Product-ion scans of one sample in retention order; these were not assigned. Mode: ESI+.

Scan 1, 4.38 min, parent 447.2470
445.1897 / 95
438.8718 / 63
375.0829 / 86
349.8828 / 65
333.9356 / 93
312.3596 / 30
300.0086 / 86
268.0061 / 65
250.8942 / 79
201.9316 / 60
166.8672 / 98
131.8881 / 53
124.0812 / 100

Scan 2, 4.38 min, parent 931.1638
511.1396 / 2
481.1223 / 2
480.1188 / 14
479.1909 / 2
479.1171 / 37
478.1190 / 30
477.1181 / 100
473.0614 / 2
412.6528 / 2
390.2058 / 2
385.2801 / 2
383.7036 / 2
359.1604 / 2
351.0266 / 2
331.8478 / 2
302.1807 / 2
297.3569 / 2
282.1114 / 2
268.2799 / 2
257.0723 / 2
254.0975 / 3
211.0808 / 2

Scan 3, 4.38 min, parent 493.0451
491.3163 / 30
491.2831 / 37
430.7426 / 29
331.8805 / 32
271.8708 / 32
260.1411 / 100
259.1601 / 27
238.9173 / 25
224.9113 / 30
192.0722 / 24
190.0121 / 29
177.1124 / 24
175.0486 / 61
174.0509 / 25
149.0218 / 45
147.0536 / 50
146.0631 / 45
136.0745 / 26
121.0795 / 46
120.0476 / 35
119.0589 / 36
98.1036 / 32

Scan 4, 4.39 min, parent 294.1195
283.0247 / 36
262.9737 / 29
262.1449 / 40
249.0938 / 38
247.0726 / 32
233.0721 / 47
230.0589 / 39
220.9948 / 45
219.0760 / 35
208.9816 / 46
202.9424 / 35
193.1052 / 35
191.1247 / 48
191.0851 / 100
189.0969 / 47
178.0725 / 40
160.0110 / 46
146.0558 / 35
131.9818 / 48
130.0797 / 46
117.9929 / 32
98.0721 / 29

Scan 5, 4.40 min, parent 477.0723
474.2034 / 14
455.1482 / 17
441.1456 / 22
416.1196 / 11
360.8708 / 11
277.1463 / 11
265.0237 / 13
254.1049 / 16
241.1155 / 13
239.0560 / 16
229.0933 / 11
220.1170 / 11
217.1011 / 14
213.1170 / 15
212.0880 / 39
211.0828 / 100
189.1016 / 23
188.0639 / 11
169.9040 / 11
161.9932 / 11
156.0483 / 11
116.0704 / 12

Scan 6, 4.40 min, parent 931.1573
480.1188 / 9
479.1157 / 30
478.1209 / 27
477.1181 / 100
213.0988 / 2
212.0847 / 1
211.0845 / 2

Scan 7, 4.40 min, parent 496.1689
428.1238 / 26
379.7996 / 22
377.2056 / 21
342.1006 / 20
332.8600 / 17
261.1374 / 45
260.1372 / 95
257.1233 / 20
213.0909 / 16
202.1352 / 19
192.0695 / 17
176.0573 / 50
175.0484 / 49
174.0576 / 37
171.9047 / 22
165.0878 / 23
156.1104 / 19
147.0549 / 100
146.0582 / 75
121.0774 / 32
120.0424 / 18
119.0585 / 22

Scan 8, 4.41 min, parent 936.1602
484.0872 / 1
482.1212 / 2
481.1214 / 4
480.1194 / 32
479.4019 / 1
479.1932 / 2
479.1159 / 100
478.1204 / 47
478.0276 / 1
477.1177 / 73
476.6596 / 1
474.1022 / 2
444.1069 / 1
439.5223 / 1
255.1010 / 1
254.1166 / 1
213.0995 / 2
212.0841 / 2
211.0852 / 6
164.8527 / 1
163.0257 / 1
121.9028 / 1

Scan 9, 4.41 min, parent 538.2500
513.1030 / 25
511.0931 / 53
504.8510 / 29
477.1098 / 25
454.9378 / 31
453.1483 / 37
386.4723 / 31
384.1441 / 25
379.2375 / 31
349.0309 / 28
318.8647 / 27
317.0018 / 32
316.1661 / 41
311.0455 / 25
289.1617 / 27
288.1675 / 100
273.0510 / 26
272.1530 / 26
238.9480 / 27
236.1048 / 25
230.9592 / 24
200.0216 / 31

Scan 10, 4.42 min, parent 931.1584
481.1265 / 2
480.1187 / 5
479.1170 / 28
478.1211 / 23
477.1187 / 100
254.1008 / 2
211.0828 / 2

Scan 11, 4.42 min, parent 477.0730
474.2109 / 14
455.1342 / 15
447.1294 / 9
429.1456 / 11
391.1632 / 13
341.0794 / 9
323.1104 / 9
265.0562 / 15
254.1019 / 13
239.0484 / 15
229.0903 / 19
224.0317 / 9
214.1118 / 9
213.1007 / 25
212.0867 / 14
211.0834 / 100
156.0011 / 8
148.0734 / 9
146.0576 / 16
133.0838 / 8
132.9667 / 9
129.1032 / 11

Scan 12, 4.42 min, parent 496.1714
479.1188 / 16
456.1399 / 19
261.1434 / 28
260.1373 / 100
260.0708 / 16
232.1402 / 22
204.0723 / 29
193.0803 / 31
192.0758 / 15
190.1136 / 17
175.0528 / 54
174.0535 / 29
163.0791 / 21
149.0631 / 16
148.0478 / 15
147.0555 / 47
146.0625 / 16
136.0781 / 15
132.0435 / 15
121.0767 / 33
120.0751 / 17
111.0446 / 17

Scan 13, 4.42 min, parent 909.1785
794.0460 / 5
765.8524 / 4
557.8175 / 4
479.1164 / 4
477.1132 / 14
458.1626 / 4
458.1342 / 17
457.1353 / 32
456.1368 / 39
455.3251 / 4
455.1353 / 100
454.1656 / 4
384.4719 / 4
320.8151 / 4
226.1665 / 5
213.1025 / 5
195.0570 / 4
190.1053 / 4
189.0981 / 7
169.0775 / 4
146.0649 / 7
102.8812 / 5

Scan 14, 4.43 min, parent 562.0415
479.1275 / 41
478.1146 / 52
477.1194 / 100
295.0450 / 42
276.1313 / 68
260.1392 / 58
227.2302 / 42
224.0198 / 45
211.1032 / 68
205.0895 / 45
188.0994 / 41
188.0706 / 64
170.0571 / 49
168.0441 / 42
159.0966 / 48
149.9342 / 41
148.0540 / 42
147.0553 / 46
146.0534 / 44
142.0361 / 50
141.1789 / 45
121.0759 / 48

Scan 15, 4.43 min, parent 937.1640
821.3171 / 2
493.1286 / 2
483.5854 / 2
483.1085 / 2
482.1062 / 3
481.1209 / 13
480.1184 / 40
479.1150 / 100
478.1200 / 38
477.1169 / 56
475.1028 / 2
474.1042 / 2
418.7462 / 2
375.7576 / 2
305.8797 / 2
291.8609 / 2
286.0925 / 3
255.1105 / 2
254.1022 / 4
211.0831 / 8
168.0544 / 2
160.9185 / 2

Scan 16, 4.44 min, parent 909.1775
481.9325 / 3
479.1187 / 4
478.1165 / 4
477.1122 / 11
474.5211 / 4
458.1401 / 7
457.1326 / 46
456.1360 / 35
455.1355 / 100
454.1698 / 3
430.7962 / 3
418.2617 / 4
383.9842 / 3
383.0138 / 3
375.7154 / 4
232.1159 / 3
190.1038 / 5
189.1011 / 3
173.0782 / 5
155.8072 / 3
151.0645 / 3
147.0681 / 3

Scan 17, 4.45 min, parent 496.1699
261.1457 / 34
260.1393 / 100
255.0914 / 16
203.7938 / 10
199.1051 / 13
197.0409 / 11
194.0743 / 11
192.0738 / 31
189.1078 / 10
185.0657 / 12
183.1123 / 11
176.0502 / 15
175.0508 / 35
174.0527 / 20
160.0613 / 11
150.0097 / 14
148.0538 / 22
147.0538 / 67
146.0609 / 12
121.0749 / 61
119.0626 / 13
95.0683 / 14

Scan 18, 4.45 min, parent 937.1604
482.1201 / 3
481.1200 / 7
480.1173 / 38
479.1151 / 100
478.1213 / 38
478.0507 / 1
477.1181 / 54
475.1047 / 1
300.7777 / 1
286.0929 / 1
254.9675 / 1
254.0986 / 1
212.0856 / 2
211.0840 / 5
176.0203 / 1
110.0737 / 1

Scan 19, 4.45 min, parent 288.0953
281.0329 / 43
280.9793 / 20
247.0730 / 43
241.0506 / 20
235.0205 / 20
225.0366 / 21
219.0717 / 24
217.0849 / 100
203.0726 / 22
200.0328 / 19
195.0208 / 22
192.0750 / 22
189.1010 / 76
185.0126 / 21
176.9906 / 21
172.9944 / 19
156.0508 / 19
148.0070 / 23
130.0635 / 20
130.0456 / 21
128.0516 / 21
107.0464 / 20

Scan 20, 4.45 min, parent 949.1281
497.1982 / 10
496.0901 / 29
495.0863 / 45
494.0964 / 32
493.0892 / 99
479.1124 / 14
478.1159 / 11
477.1147 / 28
476.1221 / 10
475.1030 / 16
474.1223 / 13
459.1445 / 17
458.1374 / 13
457.1372 / 45
456.1380 / 26
455.1351 / 100
455.0184 / 9
437.1058 / 9
372.2706 / 11
343.3397 / 9
191.1164 / 17
189.0939 / 9

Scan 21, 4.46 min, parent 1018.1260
577.0825 / 5
576.0869 / 11
562.1125 / 10
562.0827 / 9
547.0174 / 5
535.1024 / 6
499.1036 / 6
481.0984 / 5
480.1177 / 10
479.1175 / 53
478.1202 / 50
477.1164 / 100
477.0344 / 5
458.1296 / 5
455.1299 / 12
394.8622 / 6
355.3799 / 6
353.1437 / 6
227.0982 / 5
224.9769 / 6
212.0811 / 11
120.8723 / 5

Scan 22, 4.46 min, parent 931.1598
480.1188 / 6
479.1163 / 27
478.1214 / 28
477.1194 / 100
211.0832 / 2

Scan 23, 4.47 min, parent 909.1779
480.1298 / 1
458.1372 / 7
457.1323 / 36
456.1402 / 29
455.2112 / 2
455.1355 / 100
232.1216 / 2
191.1161 / 3
190.1082 / 2
189.1020 / 4
173.0837 / 1
146.0615 / 2

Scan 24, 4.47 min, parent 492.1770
455.1441 / 6
313.1161 / 5
298.1535 / 22
261.1424 / 22
260.1384 / 100
209.0384 / 5
192.0771 / 28
189.1016 / 9
188.0691 / 18
185.0695 / 7
175.0499 / 43
160.0762 / 5
159.0912 / 7
149.0718 / 8
147.0550 / 80
146.0599 / 10
144.0795 / 6
144.0758 / 6
130.0647 / 8
122.0805 / 5
121.0762 / 26
119.0597 / 9

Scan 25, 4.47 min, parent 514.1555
476.1012 / 15
457.1348 / 20
455.1428 / 17
447.1357 / 14
425.2461 / 14
367.1460 / 27
366.1422 / 31
329.1241 / 31
328.1283 / 100
310.1093 / 14
283.1240 / 15
282.1170 / 24
262.9703 / 16
228.0800 / 20
227.0777 / 77
216.0116 / 14
215.0500 / 22
210.0508 / 35
192.0785 / 22
189.1041 / 15
182.0547 / 19
159.0932 / 14

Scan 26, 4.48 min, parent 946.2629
943.9813 / 3
495.0887 / 13
494.0912 / 7
493.0900 / 22
479.1256 / 3
478.1288 / 3
477.1122 / 6
475.1003 / 3
474.1078 / 3
459.1450 / 5
458.1371 / 10
457.1337 / 30
456.1385 / 31
456.0675 / 2
455.1366 / 100
278.0249 / 2
232.1144 / 3
191.1195 / 3
189.0979 / 2
175.0500 / 2
173.0829 / 6
117.9085 / 2

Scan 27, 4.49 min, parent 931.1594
480.1193 / 7
479.1164 / 28
478.1210 / 24
477.1194 / 100
211.0838 / 1

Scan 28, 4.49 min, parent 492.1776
455.1379 / 5
298.1537 / 13
261.1415 / 22
260.1391 / 100
204.0770 / 7
193.0766 / 3
192.0763 / 32
189.1021 / 4
188.0712 / 16
185.0714 / 7
176.0534 / 8
175.0491 / 53
159.0907 / 9
149.0715 / 6
148.0578 / 12
147.0551 / 81
146.0609 / 8
144.0824 / 4
130.0638 / 15
122.0794 / 4
121.0761 / 29
119.0605 / 10

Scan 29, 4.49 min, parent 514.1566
366.1388 / 14
330.1389 / 6
329.1255 / 17
328.1280 / 100
327.1504 / 8
283.1217 / 5
282.1222 / 21
260.1396 / 6
231.0897 / 5
228.0810 / 10
227.0787 / 55
218.1403 / 5
215.0417 / 15
210.0505 / 12
192.0741 / 7
188.0830 / 6
182.0582 / 7
171.0499 / 7
159.0887 / 8
147.0522 / 10
132.0801 / 6
113.0712 / 5

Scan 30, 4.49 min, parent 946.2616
943.9921 / 3
704.6934 / 3
495.0896 / 6
494.0927 / 4
493.3275 / 3
493.0945 / 15
478.1117 / 3
477.1212 / 5
458.5359 / 3
458.1371 / 14
457.1329 / 40
456.1420 / 29
456.0804 / 3
455.1347 / 100
453.9960 / 4
447.7126 / 3
336.1102 / 3
316.2865 / 3
203.1182 / 3
189.1019 / 7
173.0730 / 3
147.0774 / 4

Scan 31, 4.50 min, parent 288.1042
281.0394 / 20
280.9961 / 15
272.0415 / 16
247.0652 / 26
236.0131 / 14
233.0629 / 14
229.0668 / 15
220.0285 / 22
218.0852 / 20
217.0875 / 80
205.0297 / 22
203.0108 / 19
187.0233 / 18
175.0213 / 24
170.0208 / 18
168.0182 / 14
161.0631 / 14
148.0807 / 14
147.0550 / 28
146.0606 / 18
130.0639 / 100
107.0506 / 26

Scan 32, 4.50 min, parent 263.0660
219.0100 / 53
205.0330 / 29
204.0764 / 85
203.0699 / 100
202.0685 / 21
187.0749 / 95
177.0552 / 84
176.0466 / 39
175.0786 / 23
161.0562 / 32
159.0835 / 38
148.0490 / 30
146.0743 / 26
144.8630 / 25
132.0893 / 21
131.1008 / 25
130.0666 / 79
130.0420 / 25
119.0827 / 22
117.8891 / 25
106.0727 / 22
101.0386 / 22

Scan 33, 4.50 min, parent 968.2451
834.1421 / 11
774.1025 / 13
536.1898 / 28
531.1738 / 11
530.1697 / 11
515.2045 / 19
514.2039 / 48
480.1199 / 29
479.1151 / 43
478.1139 / 45
477.1191 / 100
374.4125 / 11
367.1242 / 12
339.7539 / 11
332.1270 / 11
328.1286 / 18
261.0569 / 13
254.1134 / 12
239.2219 / 11
228.0890 / 11
227.8967 / 11
227.0724 / 19

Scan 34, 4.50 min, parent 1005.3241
776.3188 / 3
553.1646 / 5
536.1952 / 4
516.2126 / 12
515.2106 / 33
514.2043 / 100
513.6848 / 3
511.2007 / 4
477.1198 / 9
423.0740 / 3
383.0372 / 3
328.1237 / 18
284.2178 / 3
283.1184 / 3
282.1189 / 5
272.1662 / 4
266.1490 / 3
228.0783 / 4
227.0767 / 17
204.1690 / 4
190.8826 / 3
176.0124 / 4

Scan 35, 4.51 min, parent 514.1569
368.1430 / 7
367.1393 / 7
366.1398 / 20
356.1219 / 9
329.1303 / 24
328.1255 / 100
310.1216 / 8
283.1295 / 10
282.1212 / 20
261.1410 / 7
260.1359 / 14
237.0652 / 6
228.0810 / 14
227.0788 / 89
215.0424 / 19
210.0531 / 12
188.0667 / 8
182.0560 / 16
181.0679 / 8
171.0513 / 8
147.0560 / 15
123.8596 / 6

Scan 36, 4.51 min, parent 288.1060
262.0418 / 9
241.0537 / 20
237.0204 / 20
223.0401 / 21
219.0073 / 18
218.0911 / 11
217.0852 / 14
215.0125 / 10
205.0277 / 39
202.0646 / 9
191.1742 / 9
189.0422 / 9
187.0180 / 15
175.0109 / 14
173.0594 / 9
170.0467 / 10
163.0130 / 10
158.0084 / 9
131.0644 / 9
130.0650 / 100
118.0664 / 10
103.0557 / 18

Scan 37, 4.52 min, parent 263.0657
239.0434 / 26
219.0065 / 56
206.0844 / 71
205.0831 / 67
204.0783 / 100
203.0699 / 100
203.0107 / 38
193.0293 / 51
188.0811 / 28
187.0714 / 61
181.0271 / 26
177.0549 / 72
176.0450 / 40
175.0869 / 32
166.0969 / 29
165.0137 / 29
159.0759 / 48
150.9179 / 26
148.0490 / 26
146.0703 / 26
130.0661 / 29
105.0710 / 27

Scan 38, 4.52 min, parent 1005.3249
900.9581 / 4
558.1672 / 5
548.1446 / 3
536.1896 / 9
515.2073 / 36
514.4119 / 3
514.2835 / 6
514.2031 / 100
496.0187 / 4
479.1189 / 6
477.1123 / 4
420.4911 / 3
366.1375 / 6
352.8485 / 5
328.1247 / 21
327.1504 / 3
282.1179 / 4
228.0826 / 3
227.0789 / 29
210.0486 / 5
201.1011 / 4
106.0666 / 3

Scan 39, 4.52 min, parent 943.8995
856.2835 / 11
796.7682 / 14
696.5657 / 11
688.5998 / 13
676.5479 / 15
558.1582 / 18
536.1801 / 26
514.2488 / 15
514.2127 / 13
493.2750 / 11
493.0909 / 15
477.1202 / 27
457.1317 / 17
456.1397 / 31
455.1325 / 100
428.1280 / 14
396.3586 / 12
388.1472 / 13
306.2209 / 11
278.3337 / 12
227.0773 / 12
107.9668 / 14

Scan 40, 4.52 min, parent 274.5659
253.9358 / 14
241.0507 / 16
236.9965 / 18
234.9592 / 19
230.0226 / 19
223.0290 / 15
219.0955 / 26
218.9848 / 15
217.0278 / 16
206.0073 / 17
193.0305 / 15
186.9711 / 21
182.9870 / 16
161.0422 / 22
150.9521 / 14
149.9659 / 16
131.9635 / 14
130.0664 / 100
119.0675 / 14
115.0499 / 15
104.0655 / 15
103.0489 / 14

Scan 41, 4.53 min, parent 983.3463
943.9846 / 5
711.6258 / 6
456.1442 / 8
344.1603 / 13
298.1555 / 9
290.1340 / 9
289.1403 / 12
288.1339 / 47
282.1716 / 6
281.7873 / 6
277.0039 / 6
261.1401 / 17
260.1378 / 100
244.9937 / 5
236.0988 / 6
227.0953 / 5
205.0941 / 11
193.0748 / 6
189.0805 / 5
188.0643 / 8
175.0440 / 7
147.0553 / 6

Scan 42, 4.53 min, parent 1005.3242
517.2234 / 1
516.2130 / 8
515.2084 / 37
514.2055 / 100
512.2040 / 2
511.1880 / 1
477.1237 / 2
367.1508 / 1
366.1445 / 2
330.1281 / 2
329.1307 / 3
328.1262 / 17
310.1125 / 1
288.1304 / 2
283.1284 / 2
282.1228 / 3
260.1377 / 4
228.0788 / 4
227.0790 / 28
215.0387 / 2
181.0693 / 2
171.0525 / 2

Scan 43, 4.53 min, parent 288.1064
237.0168 / 10
223.0363 / 19
222.9963 / 8
219.0065 / 12
205.0238 / 35
193.0267 / 12
187.0184 / 14
184.9996 / 13
175.0198 / 29
174.0982 / 9
173.0083 / 7
158.0109 / 13
157.0062 / 9
152.0347 / 8
147.0537 / 25
146.9085 / 10
140.0108 / 9
131.0639 / 15
130.0646 / 100
119.0581 / 9
103.0534 / 11
100.0608 / 8

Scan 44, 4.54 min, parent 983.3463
492.2186 / 3
478.1207 / 3
345.1621 / 4
344.1585 / 9
326.1512 / 4
298.1579 / 7
289.1367 / 19
288.1334 / 53
262.1365 / 3
261.1410 / 23
260.1387 / 100
259.8173 / 3
210.0977 / 3
206.0996 / 3
205.0961 / 16
204.0770 / 3
192.0748 / 4
189.0732 / 3
188.0701 / 12
175.0524 / 5
159.0919 / 6
130.0650 / 5

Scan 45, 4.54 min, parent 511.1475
504.1912 / 6
366.1420 / 12
357.1270 / 7
356.1256 / 7
329.1289 / 14
328.1259 / 100
298.1592 / 10
283.1211 / 7
282.1195 / 12
261.1457 / 12
260.1388 / 42
227.0798 / 71
215.0431 / 9
210.0510 / 6
192.0756 / 10
188.0697 / 8
182.0554 / 7
175.0482 / 12
159.0918 / 5
147.0544 / 27
130.0689 / 6
121.0743 / 7

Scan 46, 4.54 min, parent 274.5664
245.9947 / 22
231.0288 / 18
219.0078 / 25
218.9902 / 15
217.0659 / 16
207.9886 / 14
193.0250 / 14
193.0029 / 15
189.8503 / 14
184.0276 / 15
176.9933 / 14
163.0361 / 16
160.9791 / 16
157.0057 / 17
149.9537 / 14
132.0824 / 20
132.0390 / 17
131.0688 / 17
130.0646 / 100
119.0640 / 21
112.9887 / 15
105.0626 / 20

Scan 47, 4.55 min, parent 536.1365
516.6751 / 42
391.0040 / 35
390.1194 / 23
388.1251 / 100
378.0991 / 24
362.1499 / 31
342.0762 / 24
310.9543 / 27
308.0519 / 28
277.9454 / 30
259.0456 / 29
252.9885 / 23
249.0589 / 26
236.0400 / 31
208.9828 / 23
201.0108 / 25
192.0778 / 24
182.0568 / 27
179.8162 / 28
146.0559 / 27
130.0638 / 27
121.8326 / 28

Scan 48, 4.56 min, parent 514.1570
486.1767 / 10
366.1380 / 17
329.1288 / 21
328.1245 / 92
327.1411 / 11
313.1199 / 12
282.1205 / 25
260.1390 / 23
243.0470 / 11
228.0845 / 13
227.0787 / 100
215.0428 / 23
210.0522 / 15
188.0727 / 13
185.0739 / 12
182.0585 / 20
181.0746 / 17
175.0505 / 17
171.0514 / 24
159.0930 / 14
147.0548 / 26
121.0769 / 17

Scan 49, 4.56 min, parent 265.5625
225.0384 / 12
223.0369 / 16
221.0203 / 20
219.0032 / 14
206.0216 / 12
205.0288 / 34
203.0123 / 19
195.0876 / 12
188.0203 / 11
187.0230 / 32
182.0541 / 16
176.0283 / 13
175.0162 / 18
162.0160 / 13
157.0098 / 13
148.0589 / 11
146.0102 / 12
142.0646 / 13
130.0663 / 100
109.8963 / 14
103.0529 / 19
102.0453 / 14

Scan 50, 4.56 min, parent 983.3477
806.9910 / 6
558.1669 / 7
537.1924 / 6
479.1131 / 7
478.1252 / 7
477.1205 / 14
344.1592 / 10
288.1326 / 50
262.1398 / 6
261.1403 / 9
260.1372 / 100
205.0965 / 13
192.0736 / 9
188.0711 / 13
175.0547 / 7
162.2111 / 5
159.0918 / 9
148.0613 / 6
130.0655 / 6
123.8818 / 6
121.0738 / 6
114.0829 / 5

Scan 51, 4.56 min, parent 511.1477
357.1243 / 11
329.1283 / 9
328.1254 / 100
295.1056 / 6
282.1180 / 18
261.1410 / 15
261.0442 / 5
260.1401 / 25
227.0786 / 48
225.0307 / 6
215.0390 / 13
210.0539 / 11
193.0804 / 5
187.0419 / 5
187.0170 / 6
182.0565 / 13
181.0719 / 10
175.0505 / 10
159.0903 / 6
147.0546 / 22
130.0633 / 5
121.0780 / 7

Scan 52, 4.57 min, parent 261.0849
203.0672 / 33
192.9863 / 48
190.0752 / 44
173.1097 / 40
147.0546 / 100
143.9948 / 42
138.9626 / 38
119.0541 / 62

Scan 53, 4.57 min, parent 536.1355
477.1233 / 49
433.9455 / 45
413.9345 / 38
389.1227 / 100
388.1174 / 87
345.1750 / 44
298.1090 / 48
288.1298 / 53
261.1083 / 48
260.0452 / 38
259.0385 / 36
254.0501 / 38
249.0568 / 39
236.0374 / 36
232.0281 / 45
215.0564 / 47
208.0346 / 37
202.0674 / 37
201.0653 / 78
159.0885 / 42
147.0581 / 40
133.1022 / 43

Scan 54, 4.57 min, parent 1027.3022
784.2128 / 13
763.1400 / 14
729.6021 / 13
694.1151 / 14
574.1226 / 15
572.5168 / 13
568.6188 / 13
550.1967 / 15
539.1799 / 12
537.1854 / 19
536.1874 / 100
535.9454 / 16
521.2449 / 13
515.2106 / 14
514.2044 / 21
505.2224 / 12
431.1848 / 12
388.1213 / 22
227.0743 / 16
214.0652 / 14
203.0531 / 14
202.0420 / 14

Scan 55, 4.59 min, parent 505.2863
487.3170 / 32
352.0043 / 35
328.1100 / 35
326.2705 / 34
313.8175 / 44
304.9825 / 37
304.2253 / 48
301.2164 / 34
297.1237 / 39
275.8823 / 33
274.1793 / 33
266.9452 / 33
260.1342 / 100
236.9681 / 36
235.1335 / 41
213.0997 / 32
192.0751 / 33
185.0902 / 43
175.0496 / 35
158.0610 / 34
130.0684 / 46
130.0162 / 32

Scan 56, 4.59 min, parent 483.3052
481.4064 / 54
451.3134 / 43
402.1124 / 43
340.2274 / 51
251.1757 / 42
232.1282 / 49
229.1543 / 50
227.1133 / 50
225.0218 / 42
213.1607 / 44
200.1061 / 46
199.1557 / 53
189.1662 / 43
175.1454 / 52
171.0890 / 41
163.1097 / 39
149.0874 / 40
147.1257 / 53
145.1075 / 100
140.1074 / 54
133.1010 / 40
111.0824 / 49

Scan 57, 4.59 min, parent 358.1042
304.2635 / 33
285.1365 / 34
284.1376 / 100
241.1404 / 31
241.1033 / 32
237.8727 / 31
215.1190 / 55
214.9222 / 30
200.0937 / 37
199.0840 / 36
191.0340 / 37
179.8349 / 34
176.1102 / 35
175.0882 / 45
174.0905 / 89
169.0750 / 28
159.0655 / 30
158.0385 / 26
147.0799 / 28
131.0735 / 30
130.0706 / 34
117.0329 / 26

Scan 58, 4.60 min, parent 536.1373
473.2304 / 39
453.1953 / 54
445.2696 / 46
433.1044 / 38
418.8727 / 41
402.1084 / 47
389.1414 / 39
388.1171 / 84
351.1311 / 42
277.9289 / 39
262.1225 / 51
260.2314 / 48
249.0631 / 36
245.0904 / 41
242.9144 / 52
238.0047 / 40
218.1552 / 42
216.0561 / 37
209.9939 / 52
209.1296 / 43
174.0536 / 43
133.0861 / 100

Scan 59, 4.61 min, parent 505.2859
489.5203 / 74
451.1257 / 79
426.1826 / 69
397.1117 / 70
392.7653 / 85
391.1971 / 77
376.2014 / 70
365.2050 / 69
352.8933 / 87
340.8590 / 67
340.1245 / 66
323.2293 / 67
319.9211 / 69
319.8214 / 70
260.1286 / 72
253.9454 / 70
221.2405 / 75
202.9765 / 69
189.1298 / 74
174.0483 / 77
158.0635 / 100
133.9876 / 90

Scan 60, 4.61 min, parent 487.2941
433.3201 / 41
365.2877 / 36
359.2660 / 38
311.2105 / 37
309.2057 / 40
291.2153 / 39
281.1817 / 38
219.1644 / 40
210.1525 / 40
209.1307 / 41
201.1251 / 38
185.1267 / 39
173.1334 / 46
161.1306 / 40
159.0826 / 41
155.1348 / 47
139.9308 / 40
132.0779 / 37
128.0675 / 46
122.1051 / 44
121.0978 / 50
105.0708 / 100

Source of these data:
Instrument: maXis
Study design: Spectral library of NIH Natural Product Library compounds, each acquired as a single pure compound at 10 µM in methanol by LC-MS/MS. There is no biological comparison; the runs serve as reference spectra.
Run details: material: natural product library compound MLS000736497; run type: standard; method: Bruker maXis qTOF, positive ESI, C18 reversed phase LC-MS/MS
Dataset: NIH Natural Products Library
MassIVE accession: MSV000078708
